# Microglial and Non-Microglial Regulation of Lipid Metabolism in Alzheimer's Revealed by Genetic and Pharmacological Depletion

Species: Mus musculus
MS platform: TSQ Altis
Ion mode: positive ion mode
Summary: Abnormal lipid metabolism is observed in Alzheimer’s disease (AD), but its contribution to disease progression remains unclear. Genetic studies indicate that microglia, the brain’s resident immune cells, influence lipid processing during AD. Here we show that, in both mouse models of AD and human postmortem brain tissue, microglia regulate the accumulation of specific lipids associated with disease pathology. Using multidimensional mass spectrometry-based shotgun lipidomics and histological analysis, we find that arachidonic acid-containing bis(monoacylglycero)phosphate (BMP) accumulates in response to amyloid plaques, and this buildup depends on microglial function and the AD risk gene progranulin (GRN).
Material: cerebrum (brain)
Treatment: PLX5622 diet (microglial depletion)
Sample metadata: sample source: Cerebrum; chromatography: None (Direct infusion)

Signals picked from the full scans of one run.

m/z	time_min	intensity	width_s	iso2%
919.3	5.74	2.6e5	4	-
989.8	5.76	2.9e5	38	-
974.7	5.76	2.5e5	11	-
955.8	5.77	3.0e5	295	-
935.3	5.77	2.7e5	21	-
986.9	5.77	2.2e5	4	-
996.4	5.78	2.8e5	42	-
927.8	5.78	2.7e5	46	-
904.2	5.78	2.6e5	5	-
875.2	5.78	2.6e5	10	-
664.5	5.78	2.1e5	37	-
644.9	5.78	2.0e5	6	-
603.3	5.80	3.0e5	11	-
918.5	5.80	2.9e5	9	-
910.8	5.80	2.8e5	5	-
995.0	5.80	2.6e5	10	-
947.2	5.80	2.5e5	17	-
658.9	5.80	2.1e5	7	-
611.7	5.80	2.1e5	6	-
941.2	5.81	2.8e5	11	-
936.3	5.81	2.8e5	57	-
979.7	5.81	2.7e5	18	-
920.9	5.81	2.7e5	10	-
918.2	5.81	2.7e5	27	-
604.0	5.81	2.5e5	7	-
650.2	5.81	2.2e5	32	-
974.0	5.81	2.2e5	6	-
988.4	5.82	2.8e5	17	-
858.1	5.82	2.7e5	9	-
686.2	5.82	2.3e5	28	-
950.9	5.82	2.2e5	11	-
929.6	5.84	3.0e5	22	-
904.6	5.84	2.9e5	5	-
917.2	5.84	2.7e5	27	-
933.8	5.85	3.0e5	79	-
983.4	5.85	3.0e5	9	-
947.7	5.85	2.8e5	76	-
634.8	5.85	2.3e5	9	-
923.5	5.86	3.0e5	16	-
891.1	5.86	3.0e5	9	-
978.4	5.86	2.9e5	26	-
877.3	5.86	2.8e5	3	-
985.2	5.86	2.7e5	9	-
964.5	5.86	2.7e5	22	-
981.6	5.86	2.5e5	22	-
941.9	5.86	2.4e5	15	-
636.1	5.86	2.0e5	34	-
666.1	5.86	1.9e5	42	-
655.0	5.86	1.9e5	3	-
968.5	5.88	2.9e5	47	-
980.1	5.88	2.8e5	28	-
910.0	5.89	3.0e5	26	-
628.5	5.89	2.2e5	18	-
890.3	5.91	2.9e5	10	-
953.9	5.91	2.4e5	18	-
606.3	5.91	2.2e5	83	-
608.5	5.91	1.7e5	19	-
990.7	5.92	3.0e5	18	-
922.1	5.92	2.8e5	23	-
893.1	5.92	2.6e5	26	-
869.2	5.92	2.6e5	8	-
940.5	5.92	2.5e5	13	-
969.3	5.92	2.1e5	6	-
975.1	5.92	2.0e5	6	-
627.6	5.93	2.6e5	42	-
657.0	5.93	2.6e5	15	-
630.7	5.93	2.5e5	8	-
886.2	5.93	2.2e5	8	-
930.2	5.93	2.1e5	6	-
908.3	5.95	2.9e5	19	-
911.7	5.95	2.9e5	55	-
925.8	5.95	2.8e5	55	-
882.0	5.95	2.8e5	25	-
661.0	5.95	2.6e5	26	-
657.8	5.95	2.3e5	6	-
880.3	5.96	2.9e5	9	-
961.8	5.96	2.8e5	13	-
972.5	5.96	2.7e5	6	-
617.5	5.96	2.7e5	73	-
990.2	5.96	2.4e5	13	-
664.0	5.96	2.2e5	9	-
626.4	5.96	2.1e5	40	-
994.4	5.97	2.9e5	26	-
992.7	5.97	2.9e5	26	-
932.6	5.97	2.8e5	15	-
956.5	5.97	2.8e5	38	-
920.1	5.97	2.7e5	9	-
639.5	5.97	2.7e5	30	-
644.2	5.97	2.1e5	30	-
685.1	5.97	2.0e5	6	-
604.4	5.99	3.0e5	52	-
976.6	5.99	2.6e5	53	-
924.0	5.99	2.3e5	15	-
638.1	5.99	2.3e5	9	-
875.1	6.00	2.8e5	16	-
960.0	6.00	2.8e5	63	-
962.7	6.00	2.7e5	13	-
604.6	6.00	2.6e5	7	-
983.2	6.00	2.5e5	19	-
626.0	6.00	1.9e5	26	-
689.7	6.01	2.8e5	7	-
609.2	6.01	2.7e5	18	-
973.9	6.01	2.5e5	30	-
617.9	6.01	2.0e5	6	-
648.2	6.01	1.5e5	9	-
961.3	6.03	3.0e5	30	-
973.4	6.03	2.9e5	65	-
859.1	6.03	2.8e5	18	-
931.4	6.03	2.8e5	31	-
660.2	6.03	2.4e5	27	-
998.0	6.03	2.4e5	3	-
662.1	6.03	2.2e5	3	-
989.3	6.05	2.8e5	25	-
634.7	6.05	2.0e5	5	-
994.1	6.07	2.9e5	8	-
886.3	6.07	2.8e5	14	-
974.8	6.07	2.8e5	33	-
949.0	6.07	2.6e5	16	-
656.4	6.07	2.4e5	38	-
619.9	6.07	1.8e5	8	-
881.2	6.08	2.9e5	31	-
662.5	6.08	2.6e5	315	-
948.5	6.08	2.5e5	21	-
636.4	6.08	2.1e5	28	-
970.2	6.09	3.0e5	7	-
991.3	6.09	2.7e5	14	-
928.7	6.09	2.7e5	25	-
666.5	6.09	2.1e5	39	-
600.8	6.09	1.6e5	10	-
998.5	6.11	2.4e5	3	-
921.2	6.11	1.7e5	3	-
649.8	6.11	1.6e5	9	-
889.3	6.12	2.9e5	23	-
958.1	6.12	2.6e5	13	-
656.7	6.12	2.3e5	4	-
638.8	6.12	1.7e5	8	-
610.7	6.12	1.7e5	12	-
949.4	6.13	2.9e5	25	-
873.3	6.13	2.8e5	10	-
927.4	6.13	2.8e5	6	-
977.9	6.13	2.7e5	14	-
963.9	6.13	2.5e5	14	-
957.3	6.13	2.3e5	10	-
982.4	6.15	2.9e5	55	-
647.1	6.15	2.4e5	16	-
671.7	6.15	2.4e5	4	-
997.1	6.16	2.8e5	6	-
982.0	6.16	2.4e5	22	-
658.1	6.16	2.1e5	13	-
998.9	6.17	2.9e5	40	-
658.8	6.17	2.5e5	11	-
933.3	6.19	2.9e5	22	-
966.2	6.19	2.6e5	34	-
613.9	6.19	2.2e5	9	-
978.5	6.19	2.1e5	11	-
939.6	6.20	2.9e5	14	-
636.9	6.20	2.8e5	11	-
642.6	6.20	2.1e5	38	-
666.2	6.20	2.0e5	14	-
991.7	6.21	3.0e5	100	-
969.8	6.21	2.8e5	10	-
967.8	6.21	2.7e5	18	-
611.0	6.21	2.1e5	30	-
872.9	6.23	2.9e5	8	-
937.4	6.23	2.6e5	38	-
954.9	6.24	2.7e5	31	-
921.1	6.24	2.6e5	10	-
686.5	6.24	2.6e5	63	-
959.0	6.24	2.4e5	6	-
942.6	6.24	2.4e5	24	-
956.9	6.25	2.9e5	22	-
648.1	6.25	2.9e5	11	-
959.4	6.25	2.8e5	26	-
975.4	6.25	2.7e5	21	-
634.0	6.25	2.7e5	22	-
628.5	6.25	2.7e5	49	-
999.4	6.25	2.5e5	10	-
862.1	6.27	3.0e5	13	-
995.3	6.27	2.9e5	34	-
951.6	6.27	2.8e5	28	-
935.7	6.27	2.6e5	26	-
932.8	6.27	2.6e5	21	-
934.3	6.28	2.9e5	18	-
930.0	6.28	2.8e5	19	-
986.6	6.28	2.7e5	36	-
932.0	6.28	2.6e5	30	-
939.2	6.28	2.5e5	18	-
603.2	6.28	2.4e5	10	-
676.9	6.29	2.9e5	6	-
659.8	6.29	2.2e5	14	-
948.2	6.31	2.9e5	22	-
966.9	6.31	2.9e5	32	-
865.7	6.32	3.0e5	6	-
604.2	6.32	2.9e5	6	-
985.5	6.32	2.8e5	10	-
993.8	6.32	2.5e5	14	-
903.0	6.32	1.9e5	6	-
608.5	6.32	1.7e5	8	-
605.6	6.33	3.0e5	6	-
619.4	6.33	2.7e5	49	-
